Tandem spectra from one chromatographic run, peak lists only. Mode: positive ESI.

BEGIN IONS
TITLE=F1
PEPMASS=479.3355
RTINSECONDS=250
479.332 999
381.194 331
363.801 310
400.849 299
306.913 293
378.905 271
337.331 266
397.885 255
324.119 239
331.257 233
154.983 217
380.891 217
441.870 217
52.913 212
361.901 212
171.081 206
358.901 206
367.222 206
END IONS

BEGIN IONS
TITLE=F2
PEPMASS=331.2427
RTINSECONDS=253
331.238 999
300.941 250
329.224 225
196.981 179
270.893 179
135.068 175
254.901 175
258.920 171
216.974 166
215.137 154
267.058 150
224.921 146
276.905 142
154.919 137
232.907 137
321.266 112
269.960 104
248.949 100
END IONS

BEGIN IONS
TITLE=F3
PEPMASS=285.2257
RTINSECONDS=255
285.224 999
185.138 937
240.201 847
198.146 606
184.133 579
212.168 510
183.121 427
267.207 365
213.965 358
182.951 351
212.132 317
214.137 303
206.903 296
244.961 296
156.912 289
213.162 289
229.128 289
229.098 282
END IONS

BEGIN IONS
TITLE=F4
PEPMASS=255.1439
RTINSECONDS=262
216.957 999
215.987 422
164.943 392
203.873 392
198.934 363
175.920 303
197.946 303
217.946 303
157.843 289
181.095 289
234.976 281
235.982 281
177.933 274
250.893 274
169.048 266
168.942 244
240.168 237
185.943 229
END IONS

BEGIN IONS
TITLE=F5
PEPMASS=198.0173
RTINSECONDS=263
174.992 999
158.984 745
156.975 711
138.977 576
120.970 533
178.938 457
139.977 449
97.068 406
123.969 406
134.955 406
151.975 406
116.941 398
116.988 398
168.087 390
140.974 381
117.945 364
104.968 356
136.991 339
END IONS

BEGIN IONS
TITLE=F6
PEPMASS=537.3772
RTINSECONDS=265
537.374 999
347.166 471
293.209 442
454.910 442
342.151 432
416.854 423
318.301 394
391.302 394
166.997 375
462.220 355
319.150 336
463.166 317
417.240 269
427.969 269
535.382 250
487.021 240
339.920 230
377.879 230
END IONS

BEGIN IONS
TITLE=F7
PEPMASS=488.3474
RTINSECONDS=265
488.348 999
329.119 302
428.902 278
187.118 244
319.897 229
368.925 214
423.382 214
345.347 210
486.222 210
400.869 205
427.903 205
320.988 190
329.397 190
466.973 190
335.363 185
412.901 185
414.314 175
200.201 171
END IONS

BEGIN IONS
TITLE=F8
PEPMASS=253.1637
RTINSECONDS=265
198.956 999
234.979 725
211.185 486
200.948 416
134.957 407
133.990 398
197.949 389
131.080 371
220.084 371
54.944 345
163.105 345
235.964 345
194.980 336
210.867 327
214.971 327
180.937 318
217.042 318
149.920 310
END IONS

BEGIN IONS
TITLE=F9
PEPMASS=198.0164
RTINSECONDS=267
138.963 999
174.987 819
156.980 751
120.966 615
185.106 470
158.013 427
158.984 418
134.955 410
125.011 393
158.096 393
175.129 393
116.083 376
138.118 376
117.082 367
176.108 359
140.970 341
177.020 341
126.981 316
END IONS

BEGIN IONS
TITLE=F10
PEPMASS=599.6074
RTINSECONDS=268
599.608 999
460.467 352
408.364 207
417.114 179
492.439 170
421.880 148
473.868 148
423.058 135
316.082 132
430.852 132
510.891 116
140.154 113
416.964 110
487.465 107
474.006 104
476.684 104
524.892 104
533.270 104
END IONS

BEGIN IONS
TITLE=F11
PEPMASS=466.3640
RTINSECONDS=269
412.325 999
337.288 703
227.161 402
464.345 396
463.327 365
319.269 338
210.162 307
309.280 301
330.099 296
339.667 296
368.283 296
269.254 285
227.205 270
224.172 254
109.112 248
152.119 248
320.278 248
115.064 243
END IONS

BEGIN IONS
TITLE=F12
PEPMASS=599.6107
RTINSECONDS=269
599.607 999
140.158 458
293.891 409
437.254 395
107.975 361
460.450 326
448.383 305
419.773 298
454.346 291
233.135 278
407.238 278
492.077 270
428.850 264
488.010 243
133.073 236
471.419 236
461.463 222
597.399 222
END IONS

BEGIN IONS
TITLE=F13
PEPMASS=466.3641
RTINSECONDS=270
337.288 999
158.100 803
412.329 737
227.164 598
209.150 554
199.168 428
295.268 371
319.278 371
265.223 323
159.132 319
201.181 319
361.205 314
329.209 292
291.249 288
413.330 279
281.214 275
428.380 257
339.311 253
END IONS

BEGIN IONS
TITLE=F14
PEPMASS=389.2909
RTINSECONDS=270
389.289 999
350.922 149
288.872 146
343.231 141
334.416 135
270.877 127
209.093 122
224.933 122
266.862 122
185.924 119
93.024 116
233.926 116
279.987 108
303.925 106
239.111 103
149.112 100
260.971 97
237.173 95
END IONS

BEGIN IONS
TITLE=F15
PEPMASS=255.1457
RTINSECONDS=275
234.974 999
216.957 303
236.974 266
194.919 260
201.948 260
93.871 250
125.949 239
105.077 234
104.964 229
195.011 223
199.950 223
166.974 218
198.064 218
199.149 218
199.931 218
138.929 213
140.961 213
240.125 213
END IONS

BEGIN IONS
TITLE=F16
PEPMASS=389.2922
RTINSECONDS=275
389.288 999
387.270 441
324.998 253
252.912 249
345.166 240
328.931 227
221.060 222
194.122 209
332.272 201
200.156 183
234.901 183
346.928 179
150.108 175
214.936 175
248.964 175
283.123 170
133.095 144
149.039 144
END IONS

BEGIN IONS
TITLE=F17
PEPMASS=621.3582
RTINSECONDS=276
621.353 999
500.289 866
301.182 856
426.240 530
505.385 469
564.870 469
286.159 459
281.157 449
135.080 428
425.337 428
318.255 408
550.039 408
220.953 377
502.289 377
428.949 367
619.386 367
245.155 357
299.166 336
END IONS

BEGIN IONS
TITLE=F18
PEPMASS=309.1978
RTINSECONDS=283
224.918 999
244.917 981
235.985 946
242.903 894
274.944 876
237.931 806
221.931 771
231.055 771
270.307 771
125.109 753
289.946 753
135.135 736
175.166 736
270.987 736
119.096 718
194.975 718
235.078 718
276.941 701
END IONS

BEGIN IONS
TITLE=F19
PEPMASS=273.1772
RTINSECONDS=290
216.965 999
152.969 824
234.794 799
219.946 712
244.151 687
214.969 674
226.143 649
204.140 637
214.941 624
233.935 599
236.150 599
193.987 587
214.108 575
253.156 562
135.131 549
203.947 549
215.178 549
198.944 537
END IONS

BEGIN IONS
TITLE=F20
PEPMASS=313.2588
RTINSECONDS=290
313.259 999
184.131 339
185.141 235
282.932 230
120.965 226
276.937 221
254.218 204
127.087 200
228.147 200
222.907 195
255.218 195
142.097 191
159.131 191
145.045 187
248.961 187
205.109 182
182.107 178
183.091 174
END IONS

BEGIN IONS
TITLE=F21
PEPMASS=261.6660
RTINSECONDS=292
244.959 999
154.946 529
200.945 521
236.913 441
190.108 411
250.099 411
196.964 375
98.985 345
163.077 345
92.919 338
201.906 338
218.962 323
179.132 316
189.042 316
234.977 316
253.222 316
259.183 316
139.001 309
END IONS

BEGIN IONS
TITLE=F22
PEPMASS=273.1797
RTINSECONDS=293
234.974 999
145.115 912
185.098 687
175.108 662
244.158 637
212.944 624
216.122 599
231.161 575
141.938 549
238.087 537
153.140 524
222.156 524
107.094 512
201.759 512
111.089 487
113.996 487
179.129 487
253.140 487
END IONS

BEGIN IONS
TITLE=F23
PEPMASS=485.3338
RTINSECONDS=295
412.334 999
446.919 576
430.341 533
467.382 525
376.912 440
147.015 415
341.007 406
367.191 406
410.147 381
318.237 372
135.131 364
413.341 356
431.333 356
400.924 347
316.223 339
351.944 339
373.004 339
389.108 339
END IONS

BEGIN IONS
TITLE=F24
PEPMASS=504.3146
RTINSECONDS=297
504.318 999
331.877 370
266.203 348
384.415 348
373.954 311
125.113 303
203.027 303
303.186 296
444.904 289
321.155 281
404.287 274
436.289 274
486.306 266
99.017 252
359.667 252
426.862 252
464.319 237
331.202 207
END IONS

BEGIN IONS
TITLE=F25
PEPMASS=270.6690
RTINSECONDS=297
213.146 999
235.153 865
255.957 805
203.936 790
134.955 760
198.139 760
177.994 716
161.070 701
178.177 701
113.997 671
193.142 656
269.151 641
181.152 626
231.097 626
229.125 611
239.093 611
133.114 597
209.064 597
END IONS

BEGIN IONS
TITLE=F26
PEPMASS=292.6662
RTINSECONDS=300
209.113 999
181.114 819
223.169 819
262.943 770
282.253 720
253.160 704
116.115 672
185.154 672
225.955 672
217.141 655
244.158 639
136.931 622
274.954 590
187.082 573
262.172 557
246.149 540
258.920 524
160.147 491
END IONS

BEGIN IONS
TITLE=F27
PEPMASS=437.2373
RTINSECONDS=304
437.241 999
365.112 274
232.100 248
201.061 234
355.970 234
228.006 230
362.322 230
335.903 225
284.999 221
291.918 221
303.152 221
368.944 217
290.058 212
309.152 212
138.074 203
435.276 199
285.046 186
279.155 181
END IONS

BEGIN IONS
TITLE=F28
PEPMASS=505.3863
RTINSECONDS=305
505.387 999
144.095 79
416.891 66
299.145 65
503.173 65
385.133 62
324.223 61
189.056 58
97.036 57
450.983 57
486.303 57
205.157 54
353.013 54
378.246 53
414.120 53
325.134 52
437.225 52
438.875 50
END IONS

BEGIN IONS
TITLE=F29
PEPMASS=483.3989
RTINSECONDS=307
412.327 999
337.288 873
157.111 449
413.330 407
338.289 365
123.089 353
409.024 341
175.148 335
427.158 311
264.196 305
228.201 293
280.120 287
432.345 287
237.179 281
177.150 269
211.115 269
117.101 263
177.185 263
END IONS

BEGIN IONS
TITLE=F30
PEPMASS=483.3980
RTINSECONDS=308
412.325 999
337.289 749
319.270 367
140.092 361
338.288 345
117.101 308
295.908 287
359.274 282
157.086 271
205.893 271
241.219 271
396.739 271
159.101 266
223.172 266
109.114 260
284.972 260
217.012 255
210.933 244
END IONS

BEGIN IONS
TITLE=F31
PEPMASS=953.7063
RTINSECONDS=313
488.351 999
489.347 487
953.708 137
489.022 98
489.093 94
777.495 85
702.385 75
466.368 71
763.391 71
431.335 69
747.803 69
539.290 68
484.144 66
446.169 63
490.363 58
823.740 58
626.243 55
864.168 55
END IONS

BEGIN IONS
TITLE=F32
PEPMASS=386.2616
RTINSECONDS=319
183.089 999
201.099 726
219.114 540
237.130 354
215.175 335
242.946 282
353.002 277
204.052 272
322.012 253
140.083 239
159.137 234
236.004 229
135.096 220
64.030 205
182.908 205
123.091 201
255.018 201
275.076 201
END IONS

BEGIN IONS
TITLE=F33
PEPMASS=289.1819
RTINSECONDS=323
201.102 999
203.953 670
169.105 593
191.183 538
270.173 516
95.097 505
91.059 483
125.073 483
173.096 483
124.018 461
158.133 439
203.132 428
235.976 428
256.856 428
146.133 417
194.011 406
231.942 395
113.002 384
END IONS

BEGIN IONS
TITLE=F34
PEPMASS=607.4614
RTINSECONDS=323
607.464 999
551.127 174
424.960 166
441.799 166
524.819 166
602.426 166
391.255 163
199.155 155
564.288 151
211.113 147
353.155 143
381.237 143
500.471 143
507.020 139
545.297 139
566.134 139
409.434 135
233.184 131
END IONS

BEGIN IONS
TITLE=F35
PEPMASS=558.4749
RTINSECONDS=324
392.086 999
493.359 914
428.904 898
396.124 880
428.995 863
467.899 813
117.103 779
336.417 779
471.890 779
499.136 762
239.154 728
423.652 728
487.289 711
191.089 694
305.186 694
474.839 694
354.188 677
241.107 660
END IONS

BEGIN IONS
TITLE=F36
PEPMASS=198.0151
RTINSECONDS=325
156.981 999
138.974 584
116.942 542
107.005 373
110.991 373
154.090 352
177.003 331
140.968 324
162.945 324
116.986 317
176.005 317
96.942 310
158.993 302
120.965 295
109.999 289
123.982 274
122.958 267
159.096 267
END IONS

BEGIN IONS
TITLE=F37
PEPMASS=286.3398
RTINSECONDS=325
237.123 999
201.120 500
233.993 482
284.337 431
266.099 396
183.096 379
132.990 370
188.129 362
110.982 353
135.089 353
219.919 353
201.101 344
202.143 344
219.120 344
213.142 336
176.917 319
163.118 310
183.138 310
END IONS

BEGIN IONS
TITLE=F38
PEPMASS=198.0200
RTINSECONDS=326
174.990 999
105.954 482
140.971 428
106.999 419
158.983 410
141.976 392
120.963 366
166.917 366
98.979 357
156.981 357
139.024 348
125.902 330
138.965 321
194.927 312
139.965 303
116.985 285
176.986 285
122.961 259
END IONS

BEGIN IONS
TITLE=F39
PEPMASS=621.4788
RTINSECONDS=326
621.486 999
430.943 295
540.812 251
355.260 246
247.099 213
392.342 213
437.243 213
199.040 207
347.207 207
479.121 207
189.097 197
508.020 191
331.224 180
397.044 175
413.318 169
303.176 164
554.867 164
393.214 158
END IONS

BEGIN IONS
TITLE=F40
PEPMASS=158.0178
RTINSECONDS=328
106.974 999
138.973 601
124.985 530
133.994 530
129.082 510
88.959 479
108.968 479
116.942 479
134.953 469
146.090 418
152.970 326
139.949 306
142.024 224
111.008 163
END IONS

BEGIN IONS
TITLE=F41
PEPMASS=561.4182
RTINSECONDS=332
561.421 999
165.107 579
457.427 536
195.022 526
227.910 526
296.298 505
457.065 494
267.097 484
547.209 484
119.102 473
539.156 463
450.273 452
469.153 431
380.181 421
366.787 410
370.923 410
433.815 410
277.173 400
END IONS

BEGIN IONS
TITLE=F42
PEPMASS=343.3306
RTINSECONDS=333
240.254 999
109.112 228
241.257 161
243.918 123
274.163 107
184.204 105
184.021 103
165.178 95
176.967 95
168.108 93
183.193 93
239.170 93
263.233 91
286.263 89
215.052 87
235.191 87
139.019 85
240.082 85
END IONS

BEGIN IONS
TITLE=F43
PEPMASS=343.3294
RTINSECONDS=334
240.256 999
111.062 193
111.091 186
196.121 175
177.126 172
184.194 168
331.264 165
108.866 161
121.035 161
182.179 161
279.002 161
203.098 151
154.946 147
173.991 147
189.144 147
241.262 144
157.022 137
184.224 126
END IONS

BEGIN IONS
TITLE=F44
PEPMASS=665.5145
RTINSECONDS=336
437.234 999
665.512 831
438.247 342
374.231 303
100.000 297
244.095 277
357.146 277
578.026 277
552.329 271
350.918 258
360.925 258
376.171 251
377.910 239
524.810 239
530.860 239
435.845 232
617.913 232
117.080 226
END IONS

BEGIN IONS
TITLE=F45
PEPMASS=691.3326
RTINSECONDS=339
691.323 999
437.240 979
661.309 452
134.006 424
621.470 410
567.233 376
489.159 363
453.222 329
466.114 329
209.136 315
671.493 294
130.000 280
550.809 280
688.517 246
559.278 240
514.799 233
438.251 226
525.184 219
END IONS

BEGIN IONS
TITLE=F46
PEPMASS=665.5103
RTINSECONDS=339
665.514 999
437.229 808
438.238 478
471.678 338
291.127 330
629.096 323
519.842 316
394.202 309
140.158 301
628.312 301
456.219 279
481.101 279
598.076 272
602.831 272
403.215 264
458.961 264
274.967 257
386.208 257
END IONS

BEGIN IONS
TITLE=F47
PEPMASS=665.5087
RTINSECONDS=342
438.236 999
437.246 621
175.108 331
212.967 314
439.264 314
375.229 290
479.204 256
316.000 250
466.918 244
261.122 238
550.968 238
378.084 232
593.407 226
364.097 221
585.121 221
333.154 215
454.218 215
243.083 203
END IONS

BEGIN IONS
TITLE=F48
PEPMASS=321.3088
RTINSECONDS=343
209.173 999
189.186 401
147.097 350
211.115 343
119.102 328
252.956 328
147.025 321
195.139 321
277.051 321
210.177 314
211.182 314
244.945 314
139.086 292
243.946 292
157.069 284
131.096 270
183.086 270
258.245 262
END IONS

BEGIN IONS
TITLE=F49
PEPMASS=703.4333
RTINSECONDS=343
437.236 999
438.247 482
453.216 350
131.096 254
546.860 233
701.541 223
582.039 218
450.332 208
301.249 203
621.312 198
409.245 193
163.131 188
611.404 188
475.038 177
440.256 172
620.528 172
495.802 167
466.840 162
END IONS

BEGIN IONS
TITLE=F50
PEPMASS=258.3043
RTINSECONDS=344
147.119 999
133.101 987
160.129 976
200.948 827
110.987 700
141.001 643
173.938 643
133.071 620
101.960 609
135.090 597
52.970 562
154.090 562
193.089 562
198.947 562
141.027 539
137.056 528
198.209 528
236.973 528
END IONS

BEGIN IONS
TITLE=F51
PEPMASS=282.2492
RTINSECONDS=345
282.249 999
179.153 293
236.937 247
265.233 247
176.925 232
210.144 232
147.008 217
206.960 217
130.027 212
142.007 212
118.931 202
202.934 202
207.163 202
135.066 192
167.085 187
126.979 177
142.967 177
145.074 177
END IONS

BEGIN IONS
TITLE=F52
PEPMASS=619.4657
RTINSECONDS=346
619.464 999
353.866 263
616.672 249
345.000 239
514.221 229
516.878 219
403.315 214
423.418 205
423.332 195
438.254 195
448.851 195
400.494 185
430.893 185
463.809 180
141.103 175
328.008 175
536.847 175
315.187 171
END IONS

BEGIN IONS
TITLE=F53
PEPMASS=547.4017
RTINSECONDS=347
547.401 999
428.010 279
129.107 262
97.072 253
307.004 227
477.032 222
95.095 218
221.095 218
396.909 214
287.116 205
278.238 201
321.098 196
403.024 196
155.062 183
155.099 183
114.099 179
304.175 179
476.993 179
END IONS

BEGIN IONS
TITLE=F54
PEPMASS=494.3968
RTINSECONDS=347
494.399 999
236.172 866
491.464 460
151.093 398
144.116 390
161.154 367
189.045 367
476.373 367
442.883 343
200.143 328
420.283 320
436.872 320
237.175 312
317.236 312
343.264 312
282.247 304
249.895 297
251.073 297
END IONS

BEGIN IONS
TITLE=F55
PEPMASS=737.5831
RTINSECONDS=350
437.236 999
737.576 582
239.182 475
643.248 466
323.965 417
615.313 388
627.330 378
419.219 369
384.130 359
415.092 359
437.113 349
562.824 349
230.949 340
449.201 340
476.785 340
454.223 330
497.772 330
406.323 320
END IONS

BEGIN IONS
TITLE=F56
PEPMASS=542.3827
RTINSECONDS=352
184.092 999
125.013 363
161.146 260
357.989 255
111.104 242
444.867 221
408.863 212
169.033 208
442.531 208
105.080 199
276.978 195
368.956 190
104.124 186
208.167 186
412.295 186
235.157 182
101.066 177
191.021 177
END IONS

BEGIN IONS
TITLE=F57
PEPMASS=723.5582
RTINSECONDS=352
723.562 999
437.239 644
721.515 297
349.194 290
721.450 290
439.246 284
177.142 271
497.834 264
247.181 258
495.270 251
437.084 245
580.278 245
597.789 245
299.166 239
577.974 239
646.726 239
671.710 239
331.239 232
END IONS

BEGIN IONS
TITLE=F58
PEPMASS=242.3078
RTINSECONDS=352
171.120 999
163.123 293
108.106 280
114.983 267
184.127 255
187.088 242
123.976 223
156.090 223
172.121 223
170.987 216
157.036 210
208.952 210
168.919 197
114.964 191
185.135 172
198.139 89
END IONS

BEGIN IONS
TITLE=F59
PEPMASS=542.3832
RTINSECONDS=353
184.092 999
104.117 296
363.205 180
367.196 134
424.907 125
184.132 116
259.151 114
305.197 114
202.146 112
542.380 101
166.157 99
364.435 99
354.923 94
351.668 92
95.093 88
185.092 88
445.274 88
301.180 83
END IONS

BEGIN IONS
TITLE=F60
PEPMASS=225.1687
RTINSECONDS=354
120.963 999
184.987 910
101.959 870
148.962 772
143.930 544
119.975 534
192.029 514
219.110 495
127.037 465
124.018 455
118.931 445
153.046 425
141.159 415
111.029 406
122.980 406
169.069 406
116.979 396
127.979 396
END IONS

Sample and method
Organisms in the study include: Acropora, Porites
MS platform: maXis
Study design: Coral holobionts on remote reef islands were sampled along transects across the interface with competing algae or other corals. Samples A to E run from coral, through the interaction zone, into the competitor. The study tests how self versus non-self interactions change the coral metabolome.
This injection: transect sample: D; method: maXis qTOF positive mode; setting: Starbuck island; extract: 70% methanol; material: coral or algae tissue disc
Dataset: Southern Line Islands Coral Interactions metabolome
Accession: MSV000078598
